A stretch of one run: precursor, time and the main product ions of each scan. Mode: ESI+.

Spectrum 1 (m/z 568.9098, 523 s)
115.108 407
117.090 298
173.152 999
175.128 276
231.193 868
243.175 293
269.718 285
289.233 351
290.236 223
298.741 372

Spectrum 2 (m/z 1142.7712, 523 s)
173.151 286
267.060 112
291.240 108
338.970 112
576.501 104
705.357 108
1137.860 464
1138.864 999
1139.873 423
1140.885 149

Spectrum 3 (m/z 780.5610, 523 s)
117.088 256
173.151 594
231.197 351
233.176 232
337.097 339
365.134 999
366.140 327
776.603 184
778.551 208
778.662 184

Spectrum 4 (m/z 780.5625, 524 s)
115.111 79
117.088 136
173.151 143
175.130 102
233.173 89
337.102 84
365.133 999
366.136 118
777.550 84
778.558 82

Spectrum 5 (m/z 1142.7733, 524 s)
167.087 130
293.207 125
320.896 135
365.137 155
571.319 120
1137.859 659
1138.868 999
1139.861 564
1140.791 200
1140.872 210

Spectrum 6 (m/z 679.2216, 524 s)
261.110 92
283.258 185
335.217 66
337.102 595
338.112 64
365.132 999
366.136 254
676.524 68
676.605 82
677.613 68

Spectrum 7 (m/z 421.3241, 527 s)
121.100 214
135.114 251
149.021 383
150.026 226
173.126 377
191.175 232
217.155 999
325.250 452
337.106 352
365.124 352

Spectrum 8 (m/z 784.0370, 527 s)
173.149 51
174.155 60
337.103 50
365.134 999
366.137 175
367.139 46
780.589 158
781.093 238
781.591 148
782.092 67

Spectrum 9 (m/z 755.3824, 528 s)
117.085 52
337.103 999
338.104 277
339.110 79
365.132 196
366.133 54
495.330 58
519.422 75
752.608 54
753.596 104

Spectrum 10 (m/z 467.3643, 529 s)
129.072 676
137.098 764
149.059 646
150.062 793
269.246 999
283.221 646
323.330 617
404.188 646
464.347 676
465.378 881

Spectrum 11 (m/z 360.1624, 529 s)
105.032 394
106.038 42
133.103 38
163.074 999
164.075 175
165.079 31
229.145 31
294.933 31

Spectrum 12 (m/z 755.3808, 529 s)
135.113 42
214.155 46
337.102 999
338.104 218
339.109 57
365.136 140
366.140 64
441.296 51
751.590 63
753.570 73

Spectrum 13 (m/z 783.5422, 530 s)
115.110 39
117.089 63
173.151 88
337.102 104
365.134 999
366.137 323
471.310 41
780.592 373
781.094 482
781.596 161

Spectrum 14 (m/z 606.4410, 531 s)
115.109 298
117.090 188
261.112 368
298.737 193
365.134 684
366.136 298
597.953 999
598.451 706
598.956 276
604.548 263

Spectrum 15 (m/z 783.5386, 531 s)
115.111 102
117.091 69
173.151 110
174.158 36
365.134 999
366.136 241
367.137 39
780.591 451
781.094 539
781.596 291

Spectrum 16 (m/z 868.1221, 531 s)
115.074 510
115.111 836
173.151 877
175.131 918
185.109 550
231.224 489
233.173 999
296.267 489
441.302 979
447.354 632

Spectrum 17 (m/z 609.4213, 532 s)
173.150 219
423.361 594
424.360 172
597.952 183
598.450 444
598.956 253
600.930 208
606.466 999
606.967 716
607.468 749

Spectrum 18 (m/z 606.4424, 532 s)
115.110 191
117.090 188
173.150 234
231.191 275
365.134 297
597.953 999
598.455 645
598.953 411
600.437 354
600.928 221

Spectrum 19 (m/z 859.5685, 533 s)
97.104 59
158.109 61
212.178 63
243.177 61
420.316 75
441.295 999
442.296 326
443.305 111
856.623 59
857.640 67

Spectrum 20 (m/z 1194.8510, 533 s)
115.109 683
139.108 433
173.151 999
231.195 816
243.043 416
261.150 416
600.402 433
655.425 516
777.609 500
1192.875 449

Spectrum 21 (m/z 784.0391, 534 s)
115.110 70
117.089 56
173.152 100
365.133 999
366.137 213
367.137 56
780.592 321
781.095 580
781.594 236
782.095 156

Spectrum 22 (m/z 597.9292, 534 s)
115.110 549
117.087 524
173.150 894
174.155 345
231.194 999
269.720 512
289.232 506
298.742 524
301.722 333
317.171 703

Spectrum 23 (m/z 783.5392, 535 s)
115.110 82
117.090 49
173.154 65
365.134 999
366.138 190
780.594 391
781.096 383
781.596 202

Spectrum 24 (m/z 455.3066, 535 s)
105.032 97
155.146 85
159.113 85
175.013 999
176.022 101
261.161 97
327.304 109
415.318 85
435.772 105
436.362 93

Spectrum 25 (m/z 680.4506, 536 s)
261.109 314
327.077 394
337.102 438
338.105 214
365.133 999
366.137 235
383.139 295
439.202 225
663.453 984
664.457 490

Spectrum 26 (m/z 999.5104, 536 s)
335.214 43
337.104 999
337.157 62
338.107 316
365.137 49
439.206 48
663.462 71
685.435 177
686.435 76
716.490 43

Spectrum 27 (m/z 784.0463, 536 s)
115.109 111
117.090 41
173.152 100
365.135 999
366.137 186
367.137 64
780.591 349
781.095 663
781.602 454
782.096 195

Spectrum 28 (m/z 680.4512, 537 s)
261.109 202
327.076 317
337.102 274
365.133 623
383.139 460
439.203 299
495.262 192
607.387 178
663.451 999
664.455 514

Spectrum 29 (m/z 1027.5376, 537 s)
365.134 999
366.137 180
367.139 35
495.266 34
496.260 44
664.446 41
685.437 104
686.435 46

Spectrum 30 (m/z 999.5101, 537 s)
233.108 43
335.214 44
337.103 999
338.104 321
339.109 48
365.131 42
496.269 34
547.403 38
685.434 183
686.435 91

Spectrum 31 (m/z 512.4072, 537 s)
99.044 129
101.056 149
105.069 132
133.099 160
134.104 120
175.112 120
193.121 375
211.131 999
212.134 200
495.405 120

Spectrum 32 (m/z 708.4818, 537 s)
269.247 84
327.077 120
365.133 999
366.135 374
383.139 86
439.203 170
663.450 260
664.449 112
705.508 84
706.617 82

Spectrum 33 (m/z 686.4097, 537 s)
199.128 641
269.186 615
307.265 692
319.232 615
653.502 846
665.453 820
666.449 615
677.499 641
683.494 999
683.552 692

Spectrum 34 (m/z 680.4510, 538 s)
261.106 157
327.075 179
337.102 252
365.134 700
366.135 164
383.137 371
439.201 298
663.451 999
664.454 500
665.460 158

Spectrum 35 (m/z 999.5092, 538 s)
337.102 999
338.104 245
339.109 72
496.266 30
505.372 33
664.464 35
685.433 177
686.438 74

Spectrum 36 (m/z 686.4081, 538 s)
149.096 771
264.176 999
267.155 913
347.233 771
385.222 800
429.324 714
471.326 714
654.559 771
665.448 885
684.622 885

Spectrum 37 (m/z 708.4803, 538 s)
327.077 128
328.084 107
365.132 999
366.138 318
383.137 151
439.200 228
440.197 116
495.259 199
663.451 247
664.450 87

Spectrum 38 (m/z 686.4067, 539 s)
136.120 781
149.099 999
157.118 812
195.119 812
245.155 999
296.269 781
331.225 906
365.120 781
665.462 781
683.556 874

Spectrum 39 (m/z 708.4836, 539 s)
121.094 60
365.135 999
366.137 182
383.137 127
384.141 94
439.200 158
495.266 87
663.453 183
664.456 153
665.457 54

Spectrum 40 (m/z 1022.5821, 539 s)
365.134 999
366.135 141
439.201 152
440.204 81
495.262 310
496.264 110
551.322 82
663.453 440
664.454 110
685.432 180

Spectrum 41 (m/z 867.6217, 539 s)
115.111 340
117.092 546
173.152 865
232.195 350
337.102 329
365.138 464
523.334 999
525.393 361
864.607 422
864.658 350

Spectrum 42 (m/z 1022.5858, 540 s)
365.133 999
366.137 137
439.200 155
495.263 346
496.265 145
551.326 117
663.451 358
664.455 126
665.454 54
685.432 99

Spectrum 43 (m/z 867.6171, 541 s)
115.109 712
117.090 999
173.151 959
175.131 643
233.172 722
337.105 435
365.132 336
523.345 514
864.623 316
864.682 564

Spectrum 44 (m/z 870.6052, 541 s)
115.108 193
117.088 312
173.151 284
255.232 207
365.134 200
455.309 179
859.161 133
867.655 999
868.155 799
868.658 652

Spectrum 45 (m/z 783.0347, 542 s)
115.111 128
117.088 136
173.152 130
231.194 98
365.133 604
366.138 243
367.136 70
772.077 67
780.592 999
781.095 836

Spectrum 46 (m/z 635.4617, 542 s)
173.156 383
231.189 314
269.714 302
283.262 848
337.102 999
626.978 744
627.486 442
629.959 442
632.557 430
633.423 500

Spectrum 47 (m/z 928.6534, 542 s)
173.150 196
227.199 999
228.203 249
266.995 135
267.154 216
268.161 180
365.135 135
925.698 261
926.202 314
926.695 269

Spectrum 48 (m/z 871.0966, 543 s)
115.108 387
117.089 432
173.150 176
231.192 150
337.103 128
365.133 203
867.658 774
868.156 999
868.657 601
869.156 158

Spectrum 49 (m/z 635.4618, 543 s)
115.109 386
117.089 340
173.152 560
175.144 300
283.263 333
327.756 293
337.099 666
626.975 999
627.479 693
633.512 346

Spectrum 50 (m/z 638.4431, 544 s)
117.090 103
173.151 215
626.976 217
627.475 225
627.979 171
629.453 134
629.943 112
635.487 999
635.990 848
636.492 405

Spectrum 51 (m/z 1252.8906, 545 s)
108.055 571
173.153 999
174.162 618
198.080 666
251.122 547
263.121 547
289.117 594
377.234 594
513.467 618
656.510 618

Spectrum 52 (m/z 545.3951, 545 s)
95.087 705
107.049 705
183.127 647
197.152 647
213.142 647
261.143 940
267.226 676
330.307 705
337.104 999
543.374 676

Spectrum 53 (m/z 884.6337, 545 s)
199.169 85
227.198 999
261.146 82
325.092 74
337.098 74
365.133 106
545.419 141
631.417 89
881.713 85
882.701 106

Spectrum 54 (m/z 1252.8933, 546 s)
117.088 788
157.121 683
173.151 999
217.084 736
295.196 631
303.184 631
573.413 683
594.581 657
640.450 683
1047.765 657

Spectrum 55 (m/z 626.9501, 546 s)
115.111 999
117.088 442
173.152 625
231.194 320
233.171 465
269.716 488
298.734 320
327.763 305
414.822 275
625.116 526

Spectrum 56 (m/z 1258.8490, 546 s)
115.106 306
117.088 218
261.106 266
374.220 282
457.365 218
592.451 226
601.433 209
1253.940 572
1254.946 999
1255.949 709

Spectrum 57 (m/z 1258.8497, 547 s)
107.965 188
115.110 449
165.066 188
307.255 241
365.143 174
658.443 188
1253.946 831
1254.950 999
1255.964 684
1256.967 476

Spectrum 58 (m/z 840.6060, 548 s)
95.087 32
117.090 47
141.120 39
199.166 36
213.162 32
227.198 999
228.202 180
255.230 52
261.099 34
745.580 36

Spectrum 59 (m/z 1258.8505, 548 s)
115.109 194
161.131 114
235.107 129
311.227 129
320.328 119
531.499 129
1253.961 999
1254.949 770
1255.951 641
1256.964 219

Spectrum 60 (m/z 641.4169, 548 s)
115.109 60
173.151 82
214.151 57
272.192 57
629.951 54
630.453 62
637.965 999
638.469 854
638.968 438
639.472 281

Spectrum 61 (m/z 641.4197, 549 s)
115.110 38
173.151 64
214.153 49
387.267 36
629.447 56
629.955 66
637.967 999
638.468 817
638.969 487
639.469 162

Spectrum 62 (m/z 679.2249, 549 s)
233.071 53
283.261 212
337.102 496
338.105 143
339.114 49
365.133 999
366.136 196
367.143 69
676.616 115
677.607 87

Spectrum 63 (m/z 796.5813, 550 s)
227.198 999
228.199 127
231.190 67
255.231 52
315.241 68
337.104 122
338.101 73
485.351 118
793.581 55
794.580 52

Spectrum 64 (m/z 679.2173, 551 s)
261.105 65
283.260 267
284.268 69
297.275 69
337.100 515
338.106 111
365.133 999
366.135 233
663.444 57
676.606 111

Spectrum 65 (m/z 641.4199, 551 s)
173.151 62
231.193 60
243.174 60
365.133 144
629.452 93
629.952 115
637.963 878
638.465 999
638.966 571
639.466 169

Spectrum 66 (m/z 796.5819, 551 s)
111.078 86
227.199 999
228.201 194
255.230 134
256.231 74
327.760 71
338.112 63
365.131 132
794.610 66
794.685 86

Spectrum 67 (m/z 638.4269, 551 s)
115.110 567
173.153 999
214.153 678
231.193 489
233.172 396
243.173 582
272.196 355
289.234 326
405.320 331
635.488 375

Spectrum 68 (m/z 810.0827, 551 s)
117.088 75
164.079 77
227.199 99
283.260 324
284.265 92
337.101 99
365.133 999
366.138 316
807.542 80
808.567 125

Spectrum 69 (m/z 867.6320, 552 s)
101.090 370
107.966 389
115.109 398
117.088 564
173.152 528
231.195 472
233.173 824
255.229 352
365.131 999
865.593 352

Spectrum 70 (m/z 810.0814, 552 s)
115.110 52
173.152 99
255.231 60
283.264 205
284.262 103
337.106 79
365.135 999
366.135 178
465.369 62
807.575 49

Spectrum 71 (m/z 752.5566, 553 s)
163.073 61
199.171 59
227.199 999
228.203 202
255.231 63
283.264 58
337.104 44
365.135 132
403.309 48
750.643 61

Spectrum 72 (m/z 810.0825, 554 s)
115.110 54
173.150 95
175.134 50
227.198 173
255.229 63
283.260 281
284.268 43
365.134 999
366.136 128
367.140 60

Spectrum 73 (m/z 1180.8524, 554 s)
93.068 69
186.888 75
309.277 999
310.281 242
311.286 107
337.099 88
365.142 117
366.140 101
563.425 83
672.535 77

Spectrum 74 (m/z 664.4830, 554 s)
173.151 656
269.244 999
283.261 585
326.195 599
365.132 585
366.135 842
495.262 485
631.476 457
656.009 799
661.516 514

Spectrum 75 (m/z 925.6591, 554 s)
173.151 422
233.174 491
309.277 999
310.279 352
365.136 369
764.566 346
922.013 901
922.749 733
923.010 497
923.757 826

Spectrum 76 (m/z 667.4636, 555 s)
115.107 99
173.149 120
269.714 118
325.197 155
365.134 155
655.993 97
664.508 999
665.009 967
665.144 99
665.510 489

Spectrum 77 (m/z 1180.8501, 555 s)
91.056 70
95.083 120
107.083 109
109.101 70
309.277 999
310.282 249
311.291 101
365.134 171
641.547 81
1178.867 123

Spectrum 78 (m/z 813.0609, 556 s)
173.152 147
231.191 73
283.261 68
365.134 999
366.139 200
367.139 68
809.616 339
810.116 434
810.618 306
811.123 106

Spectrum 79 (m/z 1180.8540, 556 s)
161.137 74
179.137 71
309.200 71
309.278 999
310.279 376
311.281 94
365.129 194
409.349 88
480.854 71
731.571 94

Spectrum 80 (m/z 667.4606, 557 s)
115.111 74
117.091 66
173.152 150
233.174 52
655.995 87
656.503 131
658.476 50
664.512 999
665.012 849
665.513 363

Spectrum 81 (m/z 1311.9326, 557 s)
115.111 545
173.157 999
189.132 568
261.116 613
315.020 590
347.278 636
477.198 613
518.688 636
873.611 545
1309.892 659

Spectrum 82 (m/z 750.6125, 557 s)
227.197 309
231.067 167
255.234 380
283.262 999
284.263 218
309.279 289
365.132 375
429.280 233
747.540 213
748.635 238

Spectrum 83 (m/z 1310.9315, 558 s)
115.111 999
118.094 508
135.113 474
173.153 745
174.172 440
206.901 491
309.287 474
344.859 406
561.389 423
623.478 542

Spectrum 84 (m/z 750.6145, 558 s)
227.198 234
255.230 440
283.260 999
284.270 307
309.279 243
365.137 490
578.379 234
746.644 215
747.523 215
747.638 229

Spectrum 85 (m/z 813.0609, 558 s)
115.110 151
117.090 138
173.151 227
337.102 130
365.134 850
366.137 227
809.612 700
810.115 999
810.618 634
811.119 270

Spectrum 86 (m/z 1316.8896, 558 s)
117.086 184
173.150 308
445.294 184
452.383 207
569.411 231
664.393 192
1311.995 768
1312.980 999
1313.999 615
1314.994 238

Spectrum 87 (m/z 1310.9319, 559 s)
115.109 525
117.090 386
173.151 999
231.188 287
347.270 237
351.212 267
575.428 247
623.472 237
651.582 237
1293.954 237

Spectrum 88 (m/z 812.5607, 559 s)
115.110 164
173.151 259
233.173 113
337.101 125
365.134 999
366.136 121
499.337 153
809.612 759
810.117 986
810.616 462

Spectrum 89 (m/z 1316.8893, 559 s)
173.153 190
177.091 219
291.236 175
593.471 182
601.445 328
1311.995 875
1312.987 787
1313.925 292
1313.998 999
1314.989 357

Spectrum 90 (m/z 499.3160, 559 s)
105.030 508
143.069 719
227.961 490
261.106 999
298.278 543
323.330 578
337.104 789
344.206 508
379.271 508
483.400 508

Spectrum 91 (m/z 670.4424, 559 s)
115.111 60
173.151 75
214.151 34
231.192 34
658.472 40
658.974 35
666.986 928
667.488 999
667.991 458
668.489 211

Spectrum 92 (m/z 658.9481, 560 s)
173.153 568
231.192 289
233.173 430
298.740 243
309.278 348
365.133 240
401.224 253
655.995 999
656.494 759
656.996 417

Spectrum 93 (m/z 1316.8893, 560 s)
173.152 137
231.218 149
671.473 155
739.485 137
1296.909 137
1311.994 458
1312.996 999
1313.995 529
1314.896 155
1314.991 285

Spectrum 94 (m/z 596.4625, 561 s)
91.052 126
111.078 126
151.110 139
195.100 239
277.179 508
295.189 999
296.190 265
411.360 598
593.513 162
594.508 223

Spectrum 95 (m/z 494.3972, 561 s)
105.032 198
119.085 137
133.099 185
134.101 141
163.073 139
175.110 310
193.120 999
194.121 157
297.279 319
298.281 178

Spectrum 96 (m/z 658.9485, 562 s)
115.112 438
173.151 671
231.194 448
233.169 383
270.220 260
272.191 274
309.276 472
655.998 999
656.494 510
656.998 407

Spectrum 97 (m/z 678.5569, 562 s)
227.197 94
255.231 459
256.232 85
283.261 262
284.264 94
337.103 454
365.134 999
366.138 170
367.142 119
676.608 108

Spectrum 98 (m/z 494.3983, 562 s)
105.031 137
105.069 208
119.082 178
133.100 236
163.072 366
175.110 299
193.120 999
194.121 150
195.124 111
297.278 245

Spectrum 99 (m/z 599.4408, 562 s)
109.098 54
195.100 47
261.113 54
277.175 86
295.187 175
296.192 96
365.128 90
411.360 999
412.363 263
413.364 48

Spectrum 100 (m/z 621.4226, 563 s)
117.092 541
173.153 749
215.140 520
227.197 791
228.208 625
243.171 957
433.351 520
587.509 562
619.444 541
619.515 999

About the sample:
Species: Homo sapiens
Mass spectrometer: maXis
Run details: material: skin swab
Title: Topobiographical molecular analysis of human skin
